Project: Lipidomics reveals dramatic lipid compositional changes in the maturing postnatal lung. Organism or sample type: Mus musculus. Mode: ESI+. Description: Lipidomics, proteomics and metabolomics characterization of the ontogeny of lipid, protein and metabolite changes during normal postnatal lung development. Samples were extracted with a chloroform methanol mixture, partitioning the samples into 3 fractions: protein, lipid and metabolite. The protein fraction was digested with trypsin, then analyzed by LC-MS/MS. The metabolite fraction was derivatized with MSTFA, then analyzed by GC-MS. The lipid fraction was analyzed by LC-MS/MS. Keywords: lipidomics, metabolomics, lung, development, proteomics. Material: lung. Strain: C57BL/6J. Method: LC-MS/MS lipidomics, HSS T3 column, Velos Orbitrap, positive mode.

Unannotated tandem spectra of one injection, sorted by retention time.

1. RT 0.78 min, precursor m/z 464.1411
400.884 59
404.819 55
419.359 398
446.149 146
447.041 999

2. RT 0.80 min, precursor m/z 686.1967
207.046 47
341.073 71
342.163 48
355.045 227
355.984 175
371.126 116
372.032 40
429.084 479
430.173 319
431.012 999
445.154 54
579.227 48
625.985 49
668.100 69
668.911 62

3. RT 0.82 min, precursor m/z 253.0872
135.132 48
138.076 110
153.096 48
178.177 92
189.101 42
193.079 176
194.195 55
196.238 391
197.108 128
199.014 42
207.265 169
210.886 174
211.936 49
217.246 225
235.143 999
236.044 215

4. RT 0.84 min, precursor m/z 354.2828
103.022 999
175.125 670
195.862 43
199.094 74
211.117 69
239.301 59
266.978 180
278.016 48
283.162 77
291.102 115
296.197 41
297.851 50
311.007 90
313.834 45
319.181 58
336.208 308
337.280 438

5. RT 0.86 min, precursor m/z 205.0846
99.047 114
116.155 74
128.095 234
130.108 223
143.086 85
146.174 55
147.047 130
148.103 227
149.174 301
158.119 108
159.092 229
161.103 320
163.119 139
164.075 506
172.914 248
175.136 89
187.078 679
188.104 999

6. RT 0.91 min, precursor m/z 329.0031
98.984 999
174.991 224
176.988 108
187.110 156
269.189 73

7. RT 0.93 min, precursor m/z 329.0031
174.968 90
187.144 144
209.054 40
251.004 414
252.969 999
269.154 106
275.947 53
287.357 41
311.204 257
312.202 42

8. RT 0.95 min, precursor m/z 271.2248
141.067 50
155.091 148
170.117 85
180.141 46
190.927 58
197.150 97
205.154 242
211.137 131
214.011 41
226.165 119
229.009 79
230.743 45
235.185 267
240.212 88
253.039 999

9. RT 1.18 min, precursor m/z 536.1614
149.044 437
167.054 180
221.083 84
223.062 84
239.093 54
281.049 472
299.060 999
341.016 61
344.974 210
359.026 156
415.034 396

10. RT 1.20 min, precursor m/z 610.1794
149.044 161
167.055 69
221.083 243
239.093 156
281.049 120
285.008 334
299.060 231
344.975 64
355.067 999
400.981 93
415.034 102
418.993 84

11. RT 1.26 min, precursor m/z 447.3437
85.117 132
141.044 612
148.947 89
257.999 43
268.120 43
275.159 62
289.006 999
307.172 357
373.316 58
402.219 71
428.976 54
429.907 112
430.963 633
432.023 79

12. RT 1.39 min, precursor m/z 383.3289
97.108 122
137.088 147
140.932 105
145.181 106
163.197 125
171.169 109
201.202 155
213.153 151
225.185 118
232.166 159
239.225 151
247.300 999
257.267 132
299.237 125
301.042 177
322.908 288
325.201 293
326.362 127
339.943 336
341.131 431
347.336 97
366.210 234

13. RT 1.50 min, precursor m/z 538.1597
149.044 698
150.042 93
151.040 205
167.054 268
169.051 55
221.083 80
223.063 109
239.093 57
281.049 380
282.051 204
283.046 425
299.060 825
300.060 363
301.057 999
343.012 65
344.975 124
345.972 127
346.972 285
361.023 183
415.031 55
416.036 87
417.032 649

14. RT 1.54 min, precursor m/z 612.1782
149.044 190
151.041 56
221.083 249
222.084 72
223.080 109
239.093 165
240.094 55
241.089 69
281.050 90
283.048 71
285.008 312
286.008 125
287.005 220
299.061 125
300.061 59
301.057 130
346.974 68
355.067 699
356.068 366
357.065 999
402.979 136
417.033 84

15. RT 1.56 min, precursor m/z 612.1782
221.018 79
280.999 50
355.012 549
356.042 349
357.031 999
372.703 100
579.158 97
595.180 97

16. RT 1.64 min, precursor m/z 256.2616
110.134 59
125.971 61
136.150 126
168.100 77
171.078 44
184.158 101
195.118 69
196.141 307
210.126 94
213.099 72
216.115 57
220.168 154
221.266 92
227.006 75
238.155 999
238.956 741

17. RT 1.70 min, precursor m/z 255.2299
109.106 60
123.112 68
135.147 42
139.111 49
153.117 50
157.023 62
185.120 64
195.166 85
199.031 115
213.180 49
219.202 229
237.166 999
238.115 97

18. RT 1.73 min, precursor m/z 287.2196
130.081 95
145.108 113
164.083 114
177.004 999
187.225 177
199.174 159
201.204 263
205.092 76
211.097 79
215.074 140
217.195 74
223.001 100
227.230 220
228.211 151
238.062 93
241.807 200
246.146 160
247.073 122
252.143 81
257.216 58
269.167 780
270.225 108

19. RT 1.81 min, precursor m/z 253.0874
95.087 57
133.154 46
137.106 53
138.145 187
155.090 57
157.192 56
175.129 114
182.925 55
194.170 64
196.163 394
207.134 96
211.046 76
217.047 89
221.048 43
235.163 999
236.241 253
236.845 63

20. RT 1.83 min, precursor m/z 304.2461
150.102 55
155.173 371
159.070 160
164.935 111
173.015 56
201.212 77
203.145 113
229.874 141
235.078 55
241.103 360
245.127 463
248.087 251
258.143 558
258.926 269
259.976 364
260.975 449
268.987 168
275.133 261
276.779 806
286.255 999
287.167 534

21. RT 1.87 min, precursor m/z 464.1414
275.089 45
383.036 63
401.195 149
419.234 399
419.984 154
421.975 43
445.807 183
447.163 999

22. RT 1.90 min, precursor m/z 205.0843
107.094 88
110.961 267
135.098 187
144.991 91
163.078 324
164.106 247
171.054 51
187.115 999

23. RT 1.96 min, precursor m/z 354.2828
103.065 999
104.139 44
112.097 43
175.214 887
175.976 40
267.030 284
269.981 54
273.113 50
278.076 71
291.091 82
295.020 84
309.256 105
311.879 47
313.878 56
335.986 175
337.268 359

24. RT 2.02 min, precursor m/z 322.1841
195.230 61
203.033 131
245.974 46
248.156 46
259.946 85
262.048 101
263.024 154
264.213 79
273.938 82
276.026 220
277.135 999
278.134 169
279.026 300
281.104 188
282.024 51
287.298 56
294.268 41
298.766 94
304.161 501
305.060 130

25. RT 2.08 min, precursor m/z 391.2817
71.104 105
148.994 999
167.056 140
261.006 267
279.120 928
373.133 59

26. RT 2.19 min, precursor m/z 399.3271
127.111 51
129.083 240
135.090 53
179.163 63
187.018 76
247.197 51
255.171 999
259.278 76
273.249 268
287.232 74
299.172 705
299.954 55
339.153 107
339.953 82
341.060 55
354.844 80
355.789 89
358.785 61
363.241 124
381.194 866
382.111 211
383.056 75

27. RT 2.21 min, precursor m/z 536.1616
149.044 437
167.054 162
221.083 93
223.062 87
239.093 61
281.049 470
299.060 999
341.015 67
344.974 225
359.026 147
415.034 376

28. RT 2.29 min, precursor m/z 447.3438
99.108 167
141.116 591
148.984 52
258.161 43
285.183 40
289.073 756
307.223 223
357.169 52
402.212 46
403.038 139
424.928 41
428.659 42
431.037 999
431.930 85

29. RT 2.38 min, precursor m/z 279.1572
149.052 153
151.127 47
164.069 42
205.049 999
207.225 123
219.018 100
221.182 60
222.137 75
222.999 58
233.115 42
236.229 86
243.236 119
261.191 425

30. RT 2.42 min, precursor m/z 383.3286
97.039 100
108.891 130
123.053 74
149.029 202
157.041 122
163.137 140
197.124 149
223.044 68
229.179 78
239.125 56
243.150 117
247.166 764
253.151 56
284.820 525
325.138 90
327.116 377
338.275 63
341.326 175
355.278 67
365.249 999
366.245 96
366.999 221

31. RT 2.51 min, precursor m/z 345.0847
122.998 21
144.052 20
197.159 26
203.002 48
229.088 17
247.060 50
265.277 40
269.874 59
283.311 13
284.998 92
294.941 17
300.120 120
302.726 163
305.203 19
310.030 38
313.101 22
327.066 312
328.102 66
345.089 999

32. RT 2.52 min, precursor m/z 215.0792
142.004 350
155.116 406
170.203 350
172.942 999
190.951 486
209.979 319

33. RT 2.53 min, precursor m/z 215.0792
88.094 97
117.021 887
124.836 46
129.927 82
139.078 140
141.148 104
154.080 148
154.995 225
156.854 320
169.106 182
173.944 67
186.996 247
197.067 999
197.964 249

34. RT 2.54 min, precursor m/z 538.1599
149.044 682
150.042 72
151.040 196
167.054 324
169.051 68
221.082 89
223.064 108
281.049 387
282.049 215
283.046 501
299.060 987
300.060 434
301.057 999
343.015 94
344.973 97
346.972 335
359.026 75
360.024 91
361.023 246
415.029 91
416.034 99
417.032 703

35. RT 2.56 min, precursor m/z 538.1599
281.021 88
282.964 102
493.006 56
505.117 342
520.998 999

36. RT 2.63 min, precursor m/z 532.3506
319.108 49
375.170 999
431.232 797
487.294 280
532.351 53

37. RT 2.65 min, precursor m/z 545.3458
280.026 103
355.128 230
375.074 105
388.226 236
417.282 104
427.376 147
463.443 199
464.256 210
465.459 157
481.317 131
482.359 694
485.288 214
499.684 125
500.350 999
503.034 155
509.475 145
510.368 120
520.171 155
527.315 670
528.226 457
533.040 107
536.563 477

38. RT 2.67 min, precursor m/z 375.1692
263.045 524
319.108 999
375.170 530

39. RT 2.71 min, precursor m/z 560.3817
387.367 187
388.270 999
403.171 932
431.331 221
435.403 363
449.261 272
461.323 150
467.361 555
468.291 179
479.349 177
485.268 113
487.278 971
497.303 566
514.093 111
515.242 903
524.780 161
525.425 105
528.205 99
533.417 116
542.245 974
543.293 566
551.221 101

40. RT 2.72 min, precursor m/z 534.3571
432.217 87
433.222 189
488.316 163
489.270 999
489.958 45
517.269 117

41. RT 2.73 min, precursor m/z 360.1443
203.025 999
268.201 45
297.115 272
314.996 401
342.170 162
343.146 151

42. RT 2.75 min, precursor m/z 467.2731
411.027 166
421.377 41
422.315 170
449.204 269
450.111 999
458.875 155

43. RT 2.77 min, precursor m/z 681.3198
194.939 999
636.355 63
649.213 101
663.330 144

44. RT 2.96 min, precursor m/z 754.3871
183.932 225
268.016 376
364.309 140
390.301 109
439.307 108
453.354 160
463.304 160
467.459 201
481.301 344
509.508 136
593.619 105
613.515 402
617.260 136
665.351 108
691.483 181
695.580 120
709.501 307
718.531 126
719.440 324
736.474 899
737.424 999
746.467 121

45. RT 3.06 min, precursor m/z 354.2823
103.024 999
175.063 594
336.325 93
337.172 312

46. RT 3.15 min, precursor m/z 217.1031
103.104 45
113.022 58
114.093 69
129.089 103
134.906 87
155.103 209
157.044 136
159.164 90
171.120 187
173.097 680
185.050 76
189.199 89
199.081 999

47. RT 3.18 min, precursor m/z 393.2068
228.853 999
281.157 60
310.962 387
333.230 66
335.113 53
375.320 53
384.867 88

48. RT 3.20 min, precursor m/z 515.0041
104.992 379
186.994 999
268.996 515

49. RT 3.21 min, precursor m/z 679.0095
104.992 133
186.994 477
268.996 999

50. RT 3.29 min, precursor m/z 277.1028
94.929 226
96.924 719
96.929 138
277.103 999

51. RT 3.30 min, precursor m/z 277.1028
94.986 184
96.931 999
108.957 148
138.908 49
176.887 163
178.880 545
192.980 64
194.888 173
202.901 107
206.967 55
221.083 47
232.864 55
244.820 73
259.193 119
262.985 64

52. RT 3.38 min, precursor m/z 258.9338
94.929 999
136.946 358
147.008 46
171.100 42
175.065 62
177.012 420
189.116 75
197.166 50
201.021 54
203.130 77
231.242 59
241.167 198
242.009 59

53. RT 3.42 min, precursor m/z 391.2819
113.035 248
148.937 999
166.946 136
177.045 45
261.154 323
279.182 839

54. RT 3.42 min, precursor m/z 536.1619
149.044 390
167.054 130
221.083 87
223.062 76
239.093 57
281.049 519
299.060 999
341.016 58
344.974 149
359.026 151
415.034 506
503.103 78

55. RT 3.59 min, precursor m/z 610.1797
149.044 145
167.054 55
221.083 256
239.093 183
281.049 123
285.008 346
299.060 208
344.974 70
355.067 999
400.982 108
415.034 101
418.991 88

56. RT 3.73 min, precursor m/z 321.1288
83.870 109
89.104 101
145.126 86
191.124 138
197.146 99
198.906 105
204.210 98
208.873 141
210.937 183
239.196 105
245.013 102
249.137 129
259.034 109
260.951 103
265.101 121
285.327 373
289.153 106
293.086 143
298.789 115
303.220 999
304.060 271
311.781 164

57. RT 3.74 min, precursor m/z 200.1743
89.123 387
112.045 170
131.103 48
141.140 125
143.020 999
157.066 417
169.158 73
182.094 69

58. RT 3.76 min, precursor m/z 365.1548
111.032 225
144.028 164
157.052 150
177.111 235
207.124 255
222.035 160
236.937 291
242.878 148
251.281 200
252.116 221
265.061 183
290.025 164
293.231 343
301.884 155
302.879 294
311.247 562
320.091 355
320.903 452
333.125 149
335.131 167
347.230 999
348.155 258

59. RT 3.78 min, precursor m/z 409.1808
161.089 106
183.086 99
205.057 184
206.098 111
242.951 208
268.219 96
306.172 95
321.126 150
323.956 110
327.048 123
329.250 108
342.848 202
347.183 120
360.235 94
364.291 228
373.356 111
375.261 109
377.271 268
379.001 191
381.328 90
391.273 999
392.322 155

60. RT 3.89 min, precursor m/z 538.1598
149.044 759
150.043 107
151.040 217
167.054 318
184.073 85
221.084 88
223.064 126
225.057 65
239.093 115
281.049 385
282.050 149
283.046 453
299.060 853
300.060 410
301.057 999
344.974 177
345.975 110
346.972 329
361.025 188
415.037 63
416.033 90
417.032 604
